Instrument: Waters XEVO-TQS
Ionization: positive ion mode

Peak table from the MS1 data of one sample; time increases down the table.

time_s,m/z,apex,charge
623,329.766,2.7e6,-
623,275.170,2.7e6,-
623,264.801,2.6e6,-
623,287.779,2.5e6,-
623,278.946,2.4e6,-
623,345.576,2.4e6,-
623,430.766,2.2e6,-
623,360.873,2.2e6,-
623,225.758,2.2e6,-
627,229.150,2.7e6,-
627,457.201,2.5e6,-
627,302.948,2.4e6,-
627,281.250,2.3e6,-
627,265.185,1.9e6,-
630,304.932,3.3e6,-
630,359.593,3.2e6,-
630,374.442,3.0e6,-
630,280.866,3.0e6,-
630,279.074,2.9e6,-
630,191.899,2.3e6,-
630,277.026,2.2e6,-
630,329.894,2.2e6,-
630,331.751,2.0e6,-
633,430.958,2.9e6,-
633,301.988,1.8e6,-
636,501.172,3.1e6,-
636,360.169,2.8e6,-
636,232.799,2.6e6,-
636,303.204,2.5e6,-
636,465.969,2.1e6,-
636,408.301,1.9e6,-
636,501.300,1.7e6,-
636,275.234,1.7e6,-
636,276.834,1.7e6,-
639,192.027,2.5e6,-
639,120.278,2.2e6,-
639,197.852,2.2e6,-
639,302.884,2.1e6,-
639,198.940,2.0e6,-
639,303.140,1.8e6,-
639,349.672,1.8e6,-
639,318.822,1.8e6,-
639,198.108,1.7e6,-
639,350.952,1.6e6,-
642,238.687,3.0e6,-
642,232.863,2.3e6,-
642,385.451,2.2e6,-
642,401.772,2.1e6,-
642,472.818,1.9e6,-
646,232.991,2.8e6,-
646,429.422,2.5e6,-
646,232.287,2.4e6,-
646,345.000,2.3e6,-
646,302.116,2.1e6,-
646,350.888,2.1e6,-
646,457.137,2.0e6,-
646,302.628,1.7e6,-
649,288.547,3.0e6,-
649,350.184,1.9e6,-
649,408.237,1.8e6,-
652,265.121,2.9e6,-
652,279.202,2.5e6,-
652,422.446,2.2e6,-
652,500.532,1.7e6,-
655,238.559,2.3e6,-
655,528.118,2.2e6,-
655,457.265,2.0e6,-
655,349.992,1.8e6,-
655,330.150,1.8e6,-
658,360.041,3.2e6,-
658,289.251,2.8e6,-
658,280.866,2.7e6,-
658,401.836,2.3e6,-
658,139.671,2.2e6,-
658,318.885,2.2e6,-
661,287.587,2.4e6,-
661,401.900,2.4e6,-
661,402.924,2.0e6,-
665,500.852,3.6e6,-
665,334.183,3.4e6,-
665,303.012,3.0e6,-
665,275.106,2.5e6,-
665,118.421,2.1e6,-
665,422.830,2.0e6,-
665,349.928,1.9e6,-
668,359.785,3.2e6,-
668,360.105,3.0e6,-
668,500.916,2.7e6,-
668,274.786,2.6e6,-
668,401.644,2.6e6,-
668,281.122,2.6e6,-
668,228.766,2.5e6,-
668,465.777,2.4e6,-
668,247.200,2.3e6,-
668,330.086,2.3e6,-
668,303.076,2.2e6,-
668,493.107,2.1e6,-
668,446.192,1.9e6,-
671,359.465,2.8e6,-
671,278.882,2.8e6,-
